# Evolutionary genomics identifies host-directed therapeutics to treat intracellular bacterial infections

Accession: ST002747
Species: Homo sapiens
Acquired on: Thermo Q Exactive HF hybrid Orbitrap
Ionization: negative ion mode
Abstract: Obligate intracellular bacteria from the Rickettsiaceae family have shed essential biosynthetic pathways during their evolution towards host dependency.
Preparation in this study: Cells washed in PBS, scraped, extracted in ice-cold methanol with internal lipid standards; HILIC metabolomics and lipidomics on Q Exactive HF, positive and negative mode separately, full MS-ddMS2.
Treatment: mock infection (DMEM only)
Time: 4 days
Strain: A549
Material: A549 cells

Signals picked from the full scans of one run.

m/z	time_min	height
506.3604	3.76	5.7e5
424.3801	3.76	2.1e5
799.4759	3.77	2.1e5
373.3112	3.77	1.7e5
806.5925	3.78	2.7e5
664.4572	3.78	8.6e5
650.4412	3.78	5.6e5
301.7943	3.78	3.2e5
792.5396	3.78	2.6e5
411.3271	3.78	2.1e5
923.5081	3.79	2.5e5
981.5099	3.79	2.2e5
297.2798	3.80	9.0e5
885.4913	3.80	2.8e5
902.4805	3.80	2.6e5
804.5782	3.80	2.1e5
826.5251	3.80	1.9e5
729.2847	3.81	4.6e5
1026.1992	3.81	3.7e5
967.4944	3.81	2.0e5
804.5413	3.81	1.7e6
536.3726	3.82	1.6e6
899.5068	3.82	1.3e6
618.2717	3.82	5.3e5
676.3931	3.82	4.2e5
301.7872	3.82	3.5e5
779.4723	3.83	8.4e5
764.5251	3.83	2.8e5
825.4910	3.83	2.6e5
921.4892	3.83	2.3e5
449.2496	3.83	2.1e5
705.5203	3.84	6.1e5
644.3918	3.84	2.3e5
1340.7691	3.84	2.0e5
708.3003	3.85	5.6e5
690.4726	3.85	5.5e5
323.2955	3.85	4.7e5
691.5048	3.85	4.6e5
676.4569	3.85	3.9e5
745.2801	3.85	3.7e5
325.3112	3.85	2.4e5
879.5053	3.85	2.1e5
802.5255	3.85	1.9e5
610.3970	3.86	1.3e6
583.3779	3.86	1.1e6
771.2959	3.86	5.9e5
590.4071	3.86	5.2e5
829.4912	3.86	5.1e5
495.4424	3.86	2.2e5
717.2484	3.86	2.1e5
283.2570	3.86	1.9e5
409.3689	3.86	1.7e5
887.4938	3.88	3.6e5
397.3323	3.89	5.4e5
488.3781	3.89	5.2e5
1137.6922	3.89	3.1e5
802.3093	3.89	2.0e5
949.5228	3.89	7.9e5
301.7914	3.89	5.1e5
794.5930	3.89	2.2e5
1031.5263	3.89	2.1e5
935.5081	3.90	2.3e5
393.2956	3.90	1.7e5
704.4523	3.91	7.2e5
518.3523	3.91	5.9e5
562.2248	3.91	4.3e5
633.3439	3.92	7.9e5
588.4043	3.92	5.2e5
952.4956	3.92	2.1e5
731.4861	3.92	4.1e5
594.4513	3.92	1.8e5
925.5224	3.93	6.0e5
804.5784	3.93	2.5e5
1169.7172	3.93	2.3e5
717.5201	3.94	1.2e6
691.4571	3.94	4.6e5
646.3118	3.94	2.1e5
799.5258	3.94	1.8e5
818.5939	3.95	4.2e5
901.5484	3.95	3.3e5
726.2660	3.95	1.0e6
625.4155	3.95	4.1e5
708.4837	3.95	3.4e5
465.4315	3.95	3.2e5
559.3474	3.95	3.1e5
466.4349	3.95	1.7e5
730.4681	3.96	1.3e6
806.5567	3.96	5.1e5
641.4115	3.96	4.8e5
740.5252	3.96	2.9e5
738.5103	3.96	2.0e5
752.4506	3.96	1.8e5
806.5934	3.97	4.3e5
349.3112	3.97	3.5e5
851.5068	3.97	2.7e5
425.3640	3.97	2.6e5
732.4916	3.97	2.3e5
693.4724	3.97	8.0e5
820.6097	3.98	7.8e5
1040.2158	3.98	4.4e5
568.3494	3.98	3.1e5
820.5715	3.98	2.0e5
834.5880	3.99	3.8e5
913.5101	3.99	2.2e5
861.4929	4.00	2.6e5
1167.7009	4.00	2.3e5
875.5065	4.00	6.6e5
1516.8385	4.00	2.6e5
471.3690	4.00	2.5e5
504.3737	4.00	2.3e5
624.4618	4.01	7.0e5
610.4460	4.01	5.8e5
878.4816	4.01	2.2e5
787.9276	4.01	2.2e5
957.5118	4.01	2.0e5
800.5106	4.01	1.9e5
768.2773	4.02	1.8e5
781.5050	4.03	5.5e5
731.4709	4.03	4.5e5
492.3827	4.03	3.5e5
677.3920	4.03	2.0e5
717.2486	4.03	1.9e5
767.4879	4.03	4.8e5
903.5651	4.03	4.1e5
780.4828	4.03	2.8e5
591.4040	4.03	2.1e5
277.2173	4.03	1.9e5
582.3653	4.03	1.8e5
726.2662	4.04	8.1e5
716.5248	4.04	4.6e5
792.5407	4.04	2.7e5
413.2911	4.04	1.7e5
520.3772	4.05	1.7e6
757.5044	4.05	7.0e5
339.3266	4.05	2.8e5
772.5139	4.05	2.0e5
818.5556	4.05	1.8e5
301.7901	4.06	7.4e5
1355.2866	4.06	5.8e5
802.3091	4.06	4.7e5
1436.7878	4.06	3.8e5
438.3952	4.06	2.0e5
801.4908	4.06	1.9e5
465.3257	4.06	3.2e5
904.4963	4.06	2.7e5
832.5722	4.06	2.5e5
497.3847	4.06	1.8e5
326.1878	4.06	1.7e5
706.9003	4.07	4.1e5
919.4454	4.07	3.8e5
785.3117	4.07	3.2e5
1590.0267	4.07	2.9e5
983.5268	4.07	2.5e5
766.5401	4.07	2.2e5
917.4930	4.07	1.8e5
901.5224	4.08	1.6e6
887.5075	4.08	5.0e5
722.3156	4.08	4.8e5
1540.0107	4.08	4.7e5
316.1041	4.08	2.2e5
877.4765	4.08	2.0e5
434.3386	4.08	2.0e5
630.3691	4.08	3.0e5
522.3930	4.09	2.1e5
639.5207	4.09	1.9e5
473.2831	4.09	1.9e5
338.1976	4.09	1.9e5
1566.0284	4.10	6.8e5
411.3480	4.10	3.1e5
397.3686	4.10	2.7e5
481.3312	4.11	3.2e5
830.3410	4.11	2.4e5
734.4991	4.12	1.1e6
1233.7091	4.12	8.2e5
719.5351	4.12	8.0e5
1143.6481	4.12	4.2e5
550.3885	4.12	2.9e5
418.3259	4.12	1.8e5
705.5205	4.12	5.3e5
618.4229	4.12	3.6e5
310.2025	4.12	2.4e5
1492.0138	4.12	2.3e5
576.4037	4.12	1.8e5
782.5358	4.13	6.7e5
860.6028	4.13	2.2e5
502.3941	4.14	1.7e6
807.5204	4.14	1.1e6
301.7934	4.14	7.7e5
841.5251	4.14	2.9e5
414.3464	4.14	2.2e5
667.4360	4.14	1.8e5
673.4190	4.14	1.7e5
413.3426	4.14	4.6e5
978.5967	4.15	2.8e5
732.5198	4.15	2.7e5
830.4819	4.15	2.1e5
738.5101	4.15	1.9e5
395.2659	4.15	1.8e5
634.3457	4.16	2.7e5
339.3174	4.16	2.6e5
